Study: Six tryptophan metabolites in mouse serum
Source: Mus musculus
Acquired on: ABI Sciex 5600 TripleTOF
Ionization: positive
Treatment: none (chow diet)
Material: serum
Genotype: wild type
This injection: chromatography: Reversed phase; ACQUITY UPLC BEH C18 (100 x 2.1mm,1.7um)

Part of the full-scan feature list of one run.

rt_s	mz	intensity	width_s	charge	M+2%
469	987.974	1.1e3	8	-	-
469	991.585	8.4e2	10	-	-
469	909.557	8.3e2	16	-	-
469	984.577	7.7e2	13	-	-
469	848.832	4.8e2	23	-	-
469	96.960	2.9e2	111	-	-
471	112.955	7.1e2	65	-	-
471	927.548	6.2e2	36	-	-
471	880.516	5.9e2	28	-	-
471	769.452	5.0e2	28	-	-
471	857.269	4.6e2	16	-	-
471	880.849	4.6e2	16	-	-
471	843.493	4.2e2	16	-	-
471	825.505	3.5e2	31	-	-
471	821.847	3.0e2	21	-	-
477	553.319	6.8e2	10	-	-
477	936.568	3.5e2	16	2	-
477	909.057	3.1e2	26	-	-
477	955.226	2.8e2	23	-	-
477	122.963	2.1e2	67	-	-
479	881.520	5.1e2	13	1	-
479	863.534	4.7e2	34	-	-
479	990.089	4.5e2	16	1	-
479	886.538	3.0e2	44	-	-
479	245.114	3.0e2	10	-	-
479	853.525	2.9e2	18	-	-
479	909.311	2.0e2	26	-	-
482	992.589	8.0e2	13	-	-
482	904.549	6.3e2	26	-	-
482	936.825	6.0e2	18	-	-
482	235.094	4.1e2	10	-	-
482	811.480	4.1e2	16	-	-
482	960.576	4.1e2	26	-	-
482	391.283	3.5e2	31	-	-
482	789.160	3.4e2	18	-	-
482	931.301	3.3e2	18	-	-
482	974.600	3.2e2	34	-	-
482	965.239	3.0e2	23	-	-
482	774.454	2.9e2	18	3	-
482	853.273	2.8e2	16	-	-
482	905.565	2.7e2	10	-	-
482	991.919	2.4e2	13	-	-
482	960.335	2.4e2	16	-	-
482	944.558	2.2e2	36	-	-
482	758.723	2.0e2	21	-	-
484	479.281	9.5e2	16	-	-
484	992.358	4.8e2	13	-	-
484	964.092	4.1e2	13	2	-
484	959.561	4.0e2	31	-	-
484	994.610	3.5e2	21	-	-
484	964.341	3.5e2	26	-	-
484	783.481	3.1e2	16	-	-
484	923.784	3.0e2	18	-	-
484	954.559	2.9e2	23	-	-
484	947.567	2.8e2	39	-	-
484	881.045	2.7e2	13	-	-
484	936.321	2.7e2	21	-	-
484	954.578	2.5e2	28	-	-
484	904.805	2.4e2	10	-	-
484	908.540	2.4e2	23	-	-
484	703.441	2.4e2	23	-	-
484	113.962	2.2e2	52	-	-
484	924.043	2.0e2	26	-	-
487	838.515	2.6e2	18	-	-
487	885.188	2.3e2	16	3	-
487	61.039	1.8e2	150	-	-
490	922.553	4.1e2	18	-	-
490	597.344	3.3e2	10	-	-
490	997.600	1.8e2	23	-	-
490	905.155	1.4e2	13	-	-
492	949.581	3.0e2	31	2	-
492	786.741	1.9e2	26	-	-
492	922.325	1.9e2	18	-	-
492	759.477	1.8e2	13	-	-
492	907.551	1.8e2	23	-	-
492	920.043	1.8e2	13	-	-
492	814.756	1.8e2	16	-	-
492	971.397	1.6e2	13	-	-
492	815.012	1.6e2	10	-	-
492	933.553	1.6e2	23	-	-
492	841.511	1.4e2	26	-	-
495	937.581	2.5e2	18	-	-
495	842.276	2.4e2	13	-	-
495	994.008	2.3e2	28	-	-
495	980.601	2.2e2	16	-	-
495	897.807	2.2e2	16	-	-
495	924.170	2.0e2	10	-	-
495	925.323	1.9e2	21	-	-
495	955.580	1.9e2	18	-	-
495	927.168	1.9e2	21	-	-
495	873.539	1.7e2	28	-	-
495	902.546	1.7e2	16	-	-
495	951.572	1.3e2	28	-	-
497	877.785	5.7e2	16	-	-
497	870.294	2.5e2	16	-	-
497	986.595	2.3e2	28	-	-
497	842.530	2.1e2	13	-	-
497	845.521	1.2e2	13	-	-
500	523.307	8.7e2	16	-	-
500	367.022	5.2e2	26	-	-
500	927.564	4.5e2	18	-	-
500	416.996	4.4e2	23	1	-
500	323.059	3.9e2	18	-	-
500	981.606	3.4e2	18	-	-
500	952.588	3.1e2	21	-	-
500	341.157	2.7e2	21	-	-
500	223.095	2.4e2	13	-	-
500	873.744	2.2e2	16	-	-
500	938.569	2.0e2	13	-	-
500	898.058	2.0e2	26	-	-
500	980.857	2.0e2	13	2	-
500	874.149	1.9e2	10	-	-
500	946.382	1.9e2	21	-	-
500	928.966	1.8e2	13	-	-
500	903.462	1.6e2	16	-	-
500	957.350	1.6e2	13	-	-
500	982.001	1.5e2	16	-	-
500	361.006	1.5e2	13	-	-
500	983.594	1.2e2	23	-	-
500	882.335	1.1e2	21	-	-
500	926.574	1.1e2	10	-	-
500	966.386	9.9e1	23	-	-
503	109.101	6.1e2	10	-	-
503	227.127	5.5e2	13	-	-
503	171.101	4.4e2	10	-	-
503	155.106	4.3e2	10	-	-
503	405.245	3.4e2	21	-	-
503	896.355	1.7e2	18	-	-
503	55.007	1.6e2	36	-	-
503	993.410	1.1e2	26	-	-
505	982.405	2.4e2	16	-	-
508	953.586	3.7e2	34	-	-
508	962.994	3.5e2	26	-	-
508	896.153	2.6e2	16	-	-
508	963.196	2.4e2	31	-	-
508	915.558	2.4e2	28	-	-
508	873.939	2.3e2	13	-	-
508	984.603	2.3e2	18	-	-
508	940.984	2.2e2	13	-	-
508	968.397	2.2e2	23	-	-
508	985.009	2.2e2	18	-	-
508	940.580	1.5e2	21	-	-
508	994.420	1.4e2	28	1	-
508	929.330	1.4e2	18	-	-
508	898.560	1.2e2	23	-	-
510	327.179	3.5e2	13	-	-
510	985.616	2.5e2	16	-	-
510	962.794	2.0e2	26	-	-
510	963.393	1.3e2	13	-	-
510	186.956	9.0e1	23	-	-
513	993.617	1.7e2	23	-	-
513	149.023	1.1e2	21	-	-
516	985.207	2.5e2	26	-	-
516	83.996	2.2e2	114	-	-
516	963.592	2.2e2	21	-	-
516	989.603	2.0e2	26	-	-
516	981.809	1.8e2	23	-	-
516	413.263	1.4e2	13	-	-
516	190.933	1.4e2	36	-	-
516	108.079	8.7e1	23	-	-
518	567.333	6.8e2	13	-	-
518	449.272	6.0e2	16	-	-
518	994.581	4.9e2	16	-	-
518	990.620	3.7e2	10	-	-
518	209.117	3.1e2	16	-	-
518	987.604	2.7e2	41	-	-
518	943.158	2.3e2	21	-	-
518	369.353	2.0e2	16	-	-
518	124.965	2.0e2	67	-	-
518	217.105	1.8e2	75	-	-
518	239.090	1.6e2	23	-	-
518	71.929	1.2e2	36	-	-
518	68.994	1.1e2	39	-	-
521	157.122	1.1e3	8	-	-
521	568.338	4.2e2	13	-	-
521	943.567	1.7e2	18	-	-
521	89.939	1.5e2	39	-	-
528	211.132	1.0e3	18	-	-
528	121.100	1.0e3	5	-	-
528	611.359	3.8e2	16	-	-
531	228.423	1.1e3	13	-	-
531	266.127	9.1e2	13	-	-
531	153.090	8.2e2	18	-	-
531	298.070	7.5e2	16	-	-
531	318.653	6.3e2	16	-	-
531	274.992	5.4e2	13	-	-
531	626.153	4.3e2	16	-	-
531	135.080	3.7e2	13	-	-
531	251.725	3.0e2	13	-	-
531	193.122	2.0e2	23	-	-
531	140.068	1.2e2	57	-	-
534	493.296	8.6e2	13	-	-
534	162.075	8.4e2	10	1	-
534	273.900	8.1e2	13	-	-
534	215.059	4.0e2	10	-	-
534	318.076	3.9e2	10	-	-
534	98.962	3.3e2	13	-	-
534	117.935	3.0e2	18	-	-
534	208.944	2.4e2	91	-	-
534	60.044	2.1e2	93	-	-
534	55.934	1.6e2	52	-	-
534	82.996	1.0e2	60	-	-
536	116.071	1.1e2	21	-	-
539	303.073	1.1e3	23	-	-
539	655.388	4.0e2	10	-	-
541	122.096	5.0e2	31	-	-
541	327.178	3.7e2	13	-	-
541	122.963	3.4e2	10	-	-
541	310.113	3.3e2	16	-	-
541	89.939	1.7e2	88	-	-
541	150.127	1.0e2	21	-	-
544	295.152	6.6e2	13	-	-
544	195.098	6.1e2	10	-	-
544	253.141	2.9e2	13	-	-
544	313.159	2.6e2	18	-	-
544	538.330	1.8e2	18	-	-
544	56.011	1.5e2	67	-	-
544	186.956	1.3e2	36	-	-
547	209.115	1.1e3	13	-	-
547	68.993	8.8e1	44	-	-
547	315.180	7.1e1	23	-	-
549	333.152	4.7e2	21	-	-
549	255.157	2.2e2	47	-	-
549	233.077	9.2e1	18	-	-
552	158.961	9.2e2	47	-	-
552	293.136	3.0e2	16	-	-
552	325.160	2.9e2	13	-	-
552	355.172	2.4e2	26	-	-
552	124.965	2.3e2	47	-	-
552	361.200	1.6e2	13	-	-
552	98.961	9.3e1	31	-	-
552	53.844	8.4e1	47	-	-
552	97.968	7.0e1	18	-	-
554	297.169	9.3e2	10	-	-
554	251.126	3.7e2	10	-	-
554	128.951	2.6e2	16	-	-
554	419.259	2.2e2	10	-	-
554	190.932	1.9e2	28	-	-
554	195.912	1.5e2	13	-	-
554	245.078	1.1e2	28	-	-
554	71.929	1.1e2	88	-	-
554	184.058	1.0e2	23	-	-
557	309.200	7.4e1	18	-	-
560	112.955	5.0e2	44	-	-
560	581.350	4.9e2	18	1	-
560	554.246	3.7e2	26	1	-
560	267.098	1.7e2	26	-	-
560	55.007	1.5e2	39	-	-
560	72.936	1.1e2	75	-	-
560	267.159	9.6e1	23	-	-
560	205.085	9.5e1	23	-	-
560	225.109	8.0e1	18	-	-
562	560.262	8.7e2	18	1	-
562	569.211	8.5e2	10	1	-
562	383.212	4.5e2	10	-	-
562	341.194	4.1e2	8	-	-
562	139.111	3.7e2	8	-	-
562	287.611	2.6e2	10	-	-
562	239.088	2.2e2	26	-	-
562	237.109	1.9e2	28	-	-
562	392.288	1.8e2	10	-	-
562	261.109	1.6e2	8	-	-
562	236.939	1.5e2	28	-	-
562	221.115	1.5e2	26	-	-
562	213.110	1.2e2	23	-	-
562	820.867	1.1e2	18	-	-
562	109.100	9.2e1	18	-	-
562	110.959	8.8e1	18	-	-
562	100.956	6.6e1	16	-	-
562	84.959	6.0e1	31	-	-
565	281.136	8.1e2	13	-	-
565	195.100	2.9e2	16	-	-
565	241.144	2.1e2	18	-	-
565	237.147	1.3e2	31	-	-
567	874.851	3.9e2	16	2	-
567	777.868	3.4e2	10	-	-
567	778.312	1.9e2	13	-	-
567	55.010	1.5e2	49	-	-
567	324.183	9.4e1	10	-	-
570	976.105	1.1e3	10	-	-
570	853.717	1.0e3	10	2	-
570	759.528	1.0e3	8	-	-
570	854.470	8.2e2	8	-	-
570	758.970	8.0e2	10	3	-
570	976.248	7.8e2	10	-	-
570	975.533	6.6e2	10	1	-
570	683.477	6.2e2	10	-	-
570	683.375	5.8e2	10	-	-
570	875.103	5.4e2	10	-	-
570	683.575	5.4e2	10	-	-
570	976.393	5.3e2	8	-	-
570	853.592	4.7e2	8	-	-
570	683.274	4.6e2	8	-	-
570	778.091	4.2e2	10	-	-
570	777.982	4.2e2	10	-	-
570	874.982	4.0e2	10	-	-
570	816.452	3.9e2	13	-	-
570	683.678	3.6e2	8	-	-
570	918.629	3.5e2	10	-	-
570	918.252	3.3e2	10	2	-
570	999.837	2.5e2	26	-	-
570	874.733	2.4e2	13	2	-
570	683.174	2.3e2	8	-	-
570	866.215	2.2e2	16	-	-
570	621.432	2.0e2	10	-	-
570	572.215	2.0e2	21	-	-
570	700.180	1.9e2	13	-	-
570	276.104	1.6e2	28	-	-
570	151.111	1.4e2	28	-	-
570	306.126	1.3e2	18	-	-
570	285.110	1.1e2	16	-	-
570	325.162	1.1e2	23	-	-
570	181.123	9.1e1	21	-	-
570	313.142	8.9e1	16	-	-
570	249.183	7.0e1	16	-	-
572	918.378	3.8e2	10	-	-
572	918.503	3.6e2	10	-	-
572	816.561	3.2e2	8	-	-
572	119.086	1.9e2	21	-	-
572	483.275	8.8e1	16	-	-
575	295.151	3.0e2	13	-	-
578	369.188	2.9e2	10	-	-
578	533.324	2.4e2	28	-	-
578	669.401	1.2e2	13	-	-
580	507.313	1.5e2	18	-	-
583	251.125	3.8e2	16	-	-
585	213.147	1.1e2	26	-	-
588	355.107	3.2e2	8	-	-
588	215.128	3.2e2	13	-	-
591	314.082	5.0e2	10	-	-
591	183.135	4.5e2	13	-	-
593	263.126	7.5e2	10	-	-
593	536.265	5.9e2	18	-	-
593	558.250	3.3e2	21	-	-
593	223.133	2.9e2	16	-	-
593	551.341	2.8e2	16	-	-
593	241.143	1.2e2	26	-	-
596	496.272	1.0e3	21	1	-
596	759.570	3.8e2	21	-	-
596	757.454	2.4e2	10	-	-
596	162.075	1.7e2	34	-	-
596	149.022	1.4e2	21	-	-
596	567.195	1.1e2	26	-	-
596	208.942	1.1e2	31	-	-
596	273.169	7.8e1	18	-	-
598	181.122	1.3e3	8	-	-
598	305.135	6.9e2	10	-	-
598	369.189	4.7e2	13	-	-
598	139.112	2.2e2	8	-	-
598	317.090	2.2e2	18	-	-
598	95.086	1.5e2	13	-	-
598	84.994	9.3e1	88	-	-
601	595.366	3.9e2	16	-	-
601	335.126	3.6e2	13	-	-
601	269.138	2.6e2	18	-	-
601	315.089	2.4e2	16	-	-
601	207.137	1.6e2	16	-	-
601	281.140	1.2e2	13	-	-
601	55.934	7.1e1	31	-	-
604	123.080	1.0e2	16	-	-
604	309.164	9.5e1	21	-	-
604	236.940	9.0e1	18	-	-
604	171.101	9.0e1	26	-	-
609	185.117	6.2e2	10	-	-
609	464.282	4.0e2	10	-	-
609	389.252	3.0e2	21	-	-
611	98.961	1.1e2	21	-	-
611	62.866	9.6e1	31	-	-
614	972.144	1.2e3	13	-	-
614	971.921	6.4e2	10	3	-
617	972.033	9.9e2	10	3	-
617	932.866	4.6e2	8	-	-
617	639.393	3.3e2	16	-	-
617	934.670	3.2e2	16	-	-
617	934.268	2.3e2	8	-	-
617	126.962	1.3e2	18	-	-
617	370.355	1.0e2	18	-	-
617	277.142	9.3e1	21	-	-
619	211.133	1.3e3	10	-	-
619	233.114	1.3e3	10	-	-
619	950.238	1.7e2	10	-	-
624	473.324	1.6e2	26	-	-
627	975.028	1.1e3	23	3	-
627	975.804	1.1e3	10	3	-
627	873.127	1.1e3	10	-	-
627	875.425	1.0e3	13	-	-
627	977.690	8.4e2	10	-	-
627	877.828	7.6e2	13	-	-
627	978.025	5.7e2	18	3	-
627	981.018	4.6e2	21	3	-
627	991.024	4.5e2	18	-	-
627	990.474	4.3e2	8	-	-
627	990.910	3.1e2	23	3	-
627	985.470	3.1e2	16	-	-
627	987.688	3.1e2	28	-	-
627	985.355	3.0e2	18	-	-
627	986.013	2.9e2	21	-	-
627	986.143	2.8e2	23	-	-
629	875.525	1.3e3	18	-	-
629	976.020	1.1e3	18	3	-
